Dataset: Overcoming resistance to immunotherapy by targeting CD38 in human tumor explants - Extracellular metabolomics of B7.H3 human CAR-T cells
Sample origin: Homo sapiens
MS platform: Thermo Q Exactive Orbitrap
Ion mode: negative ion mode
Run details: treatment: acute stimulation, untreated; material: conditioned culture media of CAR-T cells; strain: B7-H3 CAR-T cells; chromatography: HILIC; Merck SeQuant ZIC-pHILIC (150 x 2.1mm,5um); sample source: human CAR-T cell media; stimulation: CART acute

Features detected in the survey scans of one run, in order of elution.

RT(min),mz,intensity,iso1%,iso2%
1.83,182.096,2.5e5,-,-
1.83,216.074,2.4e5,-,-
1.85,229.053,2.5e6,15,-
1.85,413.197,1.3e6,-,-
1.85,267.196,3.1e5,-,-
1.85,129.055,2.4e5,-,-
1.85,331.191,2.2e5,-,-
1.87,197.154,1.5e6,13,-
1.87,216.123,1.3e6,12,-
1.87,299.201,1.0e6,21,-
1.87,377.233,8.5e5,24,-
1.87,353.049,5.9e5,-,-
1.87,285.043,5.7e5,-,-
1.87,243.196,3.9e5,-,-
1.87,313.238,3.7e5,-,-
1.87,283.075,3.7e5,-,-
1.87,371.015,3.2e5,-,-
1.87,401.087,3.0e5,-,-
1.87,328.161,2.9e5,-,-
1.87,381.080,2.6e5,-,-
1.87,385.038,2.5e5,-,-
1.89,185.154,2.5e6,13,-
1.89,257.048,1.7e6,16,-
1.89,584.356,7.4e5,-,-
1.89,556.325,6.5e5,-,-
1.89,313.181,5.7e5,-,-
1.89,280.621,5.3e5,-,-
1.89,315.253,4.9e5,-,-
1.89,255.630,4.7e5,-,-
1.89,213.149,4.3e5,-,-
1.89,263.004,3.9e5,-,-
1.89,604.328,3.8e5,-,-
1.89,375.217,3.7e5,-,-
1.89,280.636,3.5e5,-,-
1.89,195.138,3.1e5,-,-
1.89,245.048,3.0e5,-,-
1.89,274.047,2.7e5,-,-
1.89,263.164,2.3e5,-,-
1.89,269.139,2.3e5,-,-
1.91,353.233,8.4e5,-,-
1.91,351.127,7.4e5,38,-
1.91,211.133,3.9e5,-,-
1.91,283.191,2.6e5,-,-
1.91,502.218,2.3e5,-,-
1.91,272.625,2.2e5,-,-
1.93,169.123,6.9e5,-,-
1.93,167.107,6.2e5,-,-
1.93,285.206,3.9e5,-,-
1.93,261.149,2.9e5,-,-
1.93,251.164,2.8e5,-,-
1.93,188.096,2.7e5,-,-
1.94,213.022,2.3e6,-,-
1.94,231.033,2.0e6,-,-
1.94,181.054,1.9e6,-,-
1.94,329.233,1.5e6,-,-
1.94,315.196,1.3e6,-,-
1.94,290.996,1.0e6,-,-
1.94,351.184,9.6e5,-,-
1.94,149.009,9.6e5,-,-
1.94,187.133,7.0e5,-,-
1.94,347.106,5.7e5,-,-
1.94,395.065,5.3e5,-,-
1.96,631.252,1.6e6,-,-
1.96,396.086,1.0e6,-,-
1.96,185.118,8.2e5,-,-
1.96,659.284,7.9e5,-,-
1.96,166.040,7.2e5,-,-
1.98,191.978,2.3e6,-,-
1.98,645.268,1.8e6,56,-
1.98,174.038,1.6e6,-,-
1.98,434.018,1.4e6,-,-
1.98,167.037,1.0e6,-,-
1.98,74.356,5.7e5,-,-
1.98,76.002,5.4e5,-,-
2.00,483.168,2.5e6,-,-
2.00,74.246,1.7e6,-,-
2.00,106.041,1.5e6,-,-
2.00,227.038,1.3e6,-,-
2.00,705.148,1.2e6,-,-
2.00,507.055,1.1e6,-,-
2.00,74.245,8.0e5,-,-
2.00,71.991,6.5e5,-,-
2.00,72.277,5.0e5,-,-
2.00,124.051,4.7e5,-,-
2.02,83.274,2.3e6,-,-
2.02,74.005,2.0e6,-,-
2.02,149.043,1.4e6,-,-
2.02,369.068,1.2e6,-,-
2.02,155.107,1.0e6,-,-
2.02,72.999,7.9e5,-,-
2.02,99.986,6.8e5,-,-
2.02,151.040,5.3e5,-,-
2.02,91.740,4.9e5,-,-
2.04,332.928,1.6e6,-,-
2.04,228.126,1.3e6,-,-
2.04,281.560,1.1e6,-,-
2.04,433.047,1.0e6,-,-
2.04,329.649,9.8e5,-,-
2.04,431.068,9.2e5,-,-
2.04,365.215,8.5e5,-,-
2.06,199.006,2.5e6,-,-
2.06,305.096,1.8e6,-,-
2.06,333.206,9.1e5,-,-
2.06,158.028,9.0e5,-,-
2.06,317.211,8.0e5,-,-
2.06,373.084,7.7e5,-,-
2.06,305.150,5.4e5,-,-
2.06,551.062,4.8e5,-,-
2.08,208.043,6.8e5,-,-
2.08,343.088,4.5e5,-,-
2.08,187.134,3.7e5,-,-
2.10,242.176,1.4e6,-,-
2.10,287.085,9.6e5,-,-
2.10,233.092,8.7e5,-,-
2.12,185.097,2.5e6,-,-
2.12,521.104,1.3e6,-,-
2.12,323.106,1.2e6,16,-
2.12,495.126,9.0e5,-,-
2.12,329.093,9.0e5,-,-
2.12,170.073,6.7e5,-,-
2.12,306.099,3.9e5,-,-
2.13,514.283,2.3e6,34,-
2.13,347.243,1.4e6,26,-
2.13,141.092,1.1e6,-,-
2.13,188.006,6.9e5,-,-
2.13,263.627,6.0e5,-,-
2.13,261.106,3.7e5,-,-
2.13,143.071,3.6e5,-,-
2.13,262.619,2.8e5,-,-
2.13,113.035,2.6e5,-,-
2.15,107.050,2.2e6,-,-
2.15,173.118,6.3e5,-,-
2.15,319.228,5.9e5,-,-
2.15,285.206,4.8e5,-,-
2.15,613.154,4.0e5,-,-
2.15,200.092,3.1e5,-,-
2.17,171.102,1.8e6,-,-
2.17,349.086,1.5e6,15,-
2.17,319.075,1.1e6,-,-
2.17,127.076,9.2e5,-,-
2.17,159.102,9.0e5,-,-
2.17,301.121,8.4e5,-,-
2.17,142.099,7.4e5,-,-
2.17,242.012,6.5e5,-,-
2.17,183.102,6.4e5,-,-
2.17,335.222,6.1e5,-,-
2.17,145.087,5.1e5,-,-
2.17,285.125,4.5e5,-,-
2.17,281.160,4.3e5,-,-
2.17,283.191,3.9e5,-,-
2.17,221.154,3.9e5,-,-
2.17,148.051,3.7e5,-,-
2.17,155.086,3.6e5,-,-
2.17,215.110,3.2e5,-,-
2.17,537.099,2.9e5,-,-
2.17,196.097,2.7e5,-,-
2.17,313.119,2.7e5,-,-
2.17,418.041,2.5e5,-,-
2.17,175.062,2.5e5,-,-
2.17,111.045,2.4e5,-,-
2.17,556.326,2.4e5,-,-
2.17,347.161,2.3e5,-,-
2.19,178.087,1.5e6,-,-
2.19,245.129,1.5e6,-,-
2.19,174.056,1.3e6,-,-
2.19,504.147,1.3e6,-,-
2.19,157.087,1.3e6,-,-
2.19,487.121,1.1e6,-,-
2.19,297.134,9.6e5,-,-
2.19,538.131,8.7e5,-,-
2.19,231.589,8.0e5,-,-
2.19,185.027,7.3e5,-,-
2.19,464.185,6.3e5,-,-
2.19,386.208,6.0e5,-,-
2.19,203.558,6.0e5,-,-
2.19,273.170,5.6e5,-,-
2.19,381.210,4.9e5,-,-
2.19,190.144,4.8e5,-,-
2.19,236.038,4.5e5,-,-
2.19,349.202,4.4e5,-,-
2.19,462.285,4.2e5,-,-
2.19,190.050,4.2e5,-,-
2.19,279.080,4.1e5,-,-
2.19,372.100,4.1e5,-,-
2.19,408.123,4.0e5,-,-
2.19,512.268,4.0e5,-,-
2.19,154.022,3.9e5,-,-
2.19,200.986,3.8e5,-,-
2.19,461.142,3.7e5,-,-
2.19,300.157,3.6e5,-,-
2.19,178.027,3.4e5,-,-
2.19,163.076,3.3e5,-,-
2.19,415.067,3.2e5,-,-
2.19,315.181,3.1e5,-,-
2.19,79.957,3.0e5,-,-
2.19,185.082,2.9e5,-,-
2.19,351.217,2.9e5,-,-
2.19,299.106,2.9e5,-,-
2.19,317.114,2.5e5,-,-
2.19,238.127,2.5e5,-,-
